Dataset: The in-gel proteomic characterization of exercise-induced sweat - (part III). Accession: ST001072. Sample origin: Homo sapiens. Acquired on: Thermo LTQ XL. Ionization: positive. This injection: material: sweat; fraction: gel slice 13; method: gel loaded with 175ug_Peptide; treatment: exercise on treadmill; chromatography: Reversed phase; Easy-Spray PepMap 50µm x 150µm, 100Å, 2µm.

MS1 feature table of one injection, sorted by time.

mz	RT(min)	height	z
664.342	57.13	3.6e3	-
503.108	57.18	3.2e3	-
361.026	57.18	3.1e3	-
551.257	57.20	3.8e3	-
404.241	57.22	4.2e3	-
369.225	57.31	7.0e3	-
1521.964	57.31	3.4e3	-
992.524	57.34	2.9e3	-
475.157	57.36	3.7e3	-
357.067	57.43	3.5e3	-
376.900	57.45	7.6e3	-
1112.582	57.47	8.8e3	1
368.993	57.47	1.8e3	-
780.372	57.50	4.1e3	-
367.227	57.53	4.0e3	-
371.163	57.53	2.9e3	-
351.262	57.57	1.4e4	1
373.244	57.57	8.2e3	-
387.252	57.57	2.1e3	-
447.272	57.59	2.3e3	-
1112.983	57.62	8.5e3	-
1120.566	57.62	3.5e3	-
391.210	57.67	9.8e3	-
1113.384	57.67	9.8e3	-
1116.582	57.67	3.2e3	-
932.480	57.71	2.1e3	-
498.185	57.74	4.9e3	-
440.312	57.84	4.6e3	-
1112.381	57.84	4.1e3	-
555.241	58.13	1.0e4	-
351.214	58.13	7.8e3	-
383.259	58.13	7.7e3	-
395.240	58.13	7.4e3	-
369.225	58.13	7.1e3	-
367.210	58.13	7.1e3	-
383.205	58.13	5.8e3	-
427.267	58.13	5.7e3	-
381.225	58.13	5.6e3	-
399.254	58.13	5.0e3	-
409.256	58.13	4.0e3	-
550.286	58.13	3.7e3	-
451.230	58.13	2.7e3	-
364.270	58.18	9.3e3	-
439.231	58.18	9.2e3	-
415.233	58.33	9.5e3	-
504.119	58.33	5.2e3	-
832.310	58.47	4.5e3	-
397.222	58.47	4.2e3	-
400.248	58.62	3.0e3	-
411.123	58.77	2.6e3	-
796.546	59.09	5.9e3	-
801.497	59.25	8.7e3	1
845.524	59.25	3.6e3	1
840.568	59.25	1.5e3	-
889.549	59.25	1.3e3	-
537.339	59.42	1.4e4	1
493.313	59.42	8.8e3	-
823.539	59.42	7.5e3	-
405.261	59.42	4.4e3	-
357.282	59.42	7.8e2	-
419.315	59.58	1.0e4	1
771.486	59.58	6.2e3	-
859.539	59.58	2.0e3	-
551.631	59.58	1.0e3	-
623.376	59.58	8.8e2	-
361.235	59.58	5.8e2	-
550.628	59.74	1.7e3	-
648.647	59.74	1.6e3	-
843.507	59.74	1.3e3	-
603.534	59.74	8.7e2	-
407.301	59.74	5.3e2	-
675.676	59.74	5.2e2	-
441.298	60.07	1.4e4	1
639.628	60.07	1.2e4	1
521.529	60.07	1.7e3	-
414.236	60.07	1.1e3	-
549.524	60.07	4.1e2	-
357.147	60.23	4.0e3	-
371.101	60.23	4.0e3	1
440.268	60.23	3.5e3	-
445.223	60.23	2.9e3	-
467.205	60.23	2.9e3	-
768.538	60.23	2.3e3	-
445.120	60.23	1.6e3	-
643.587	60.23	1.1e3	-
369.352	60.23	1.0e3	-
551.503	60.23	8.8e2	-
411.254	60.23	7.9e2	-
549.487	60.23	5.8e2	-
523.471	60.23	4.0e2	-
383.331	60.39	3.4e3	1
371.163	60.39	2.2e3	-
607.175	60.39	1.8e3	1
531.144	60.39	1.5e3	-
367.993	60.39	1.2e3	-
367.336	60.39	1.2e3	1
832.310	60.39	1.2e3	1
385.293	60.39	1.0e3	-
431.086	60.39	6.4e2	-
481.298	60.39	5.8e2	-
483.367	60.39	4.9e2	-
420.992	60.39	4.8e2	-
385.347	60.39	4.7e2	-
373.081	60.39	4.7e2	-
504.119	60.55	7.7e2	-
709.186	60.55	6.3e2	-
416.036	60.55	4.8e2	-
842.510	60.61	1.1e3	-
402.964	60.61	6.1e2	-
369.141	60.64	2.3e3	-
397.136	60.64	7.8e2	-
406.173	60.64	6.9e2	-
364.253	60.64	5.0e2	-
475.379	60.64	4.3e2	-
381.251	60.64	3.9e2	-
373.098	60.64	3.7e2	-
383.157	60.67	1.9e3	-
387.152	60.67	1.5e3	-
374.304	60.67	1.3e3	-
397.245	60.67	1.2e3	-
353.249	60.67	8.1e2	-
410.168	60.67	8.0e2	-
393.280	60.67	8.0e2	-
369.250	60.67	8.0e2	-
415.256	60.67	4.8e2	-
505.103	60.67	4.6e2	-
395.259	60.70	6.7e3	1
383.296	60.70	6.1e3	1
401.167	60.70	2.6e3	-
399.291	60.70	1.4e3	-
1106.560	60.70	1.3e3	-
369.280	60.70	7.4e2	-
430.088	60.70	7.2e2	-
413.249	60.70	6.5e2	-
397.275	60.75	7.0e3	1
457.272	60.75	6.4e3	-
379.265	60.75	3.6e3	1
376.298	60.75	2.8e3	-
367.301	60.75	2.1e3	-
393.244	60.75	1.2e3	-
353.285	60.75	1.0e3	-
411.233	60.75	8.3e2	-
392.157	60.75	8.2e2	-
395.238	60.75	7.4e2	-
383.266	60.75	4.9e2	-
479.198	60.75	2.7e2	-
365.285	60.79	4.3e3	1
360.324	60.91	4.8e3	1
1391.479	61.08	9.5e3	-
1398.726	61.08	6.9e3	2
1400.471	61.08	2.8e3	-
1115.782	61.25	1.4e4	1
1119.381	61.25	1.3e4	-
1394.477	61.25	1.2e4	2
1113.384	61.25	1.2e4	-
1112.583	61.25	8.1e3	1
551.257	61.25	7.7e3	-
664.342	61.25	5.8e3	-
1398.474	61.25	5.7e3	2
1017.043	61.25	4.7e3	-
1394.224	61.25	3.8e3	-
409.220	61.25	3.6e3	-
1396.970	61.25	2.7e3	-
787.951	61.25	2.5e3	2
661.363	61.25	1.9e3	-
1119.181	61.42	1.2e4	1
1118.980	61.42	1.1e4	1
1201.692	61.42	5.8e3	1
1045.565	61.42	5.4e3	1
932.481	61.42	4.9e3	-
1114.835	61.42	3.4e3	-
1127.371	61.42	3.2e3	-
1123.766	61.42	3.0e3	-
666.284	61.42	2.6e3	-
1115.582	61.58	1.4e4	-
991.522	61.58	1.2e4	1
1120.565	61.58	6.0e3	1
1177.585	61.58	4.6e3	1
1122.379	61.58	4.4e3	-
590.326	61.58	4.0e3	-
1291.628	61.58	3.2e3	-
850.442	61.58	3.0e3	-
1110.575	61.58	2.8e3	-
1420.676	61.58	2.0e3	-
437.214	61.64	4.8e3	-
1016.543	61.64	4.4e3	-
1121.978	61.64	3.8e3	-
1147.096	61.64	3.6e3	-
1144.247	61.64	3.0e3	-
845.449	61.64	2.2e3	-
1119.781	61.73	1.0e4	-
1118.781	61.73	6.3e3	-
413.267	61.73	6.0e3	-
758.416	61.73	5.6e3	-
371.163	61.73	3.7e3	-
1110.379	61.73	2.9e3	-
367.993	62.11	2.2e3	-
373.081	62.11	1.8e3	-
358.890	62.24	1.2e3	-
352.872	62.30	1.4e3	-
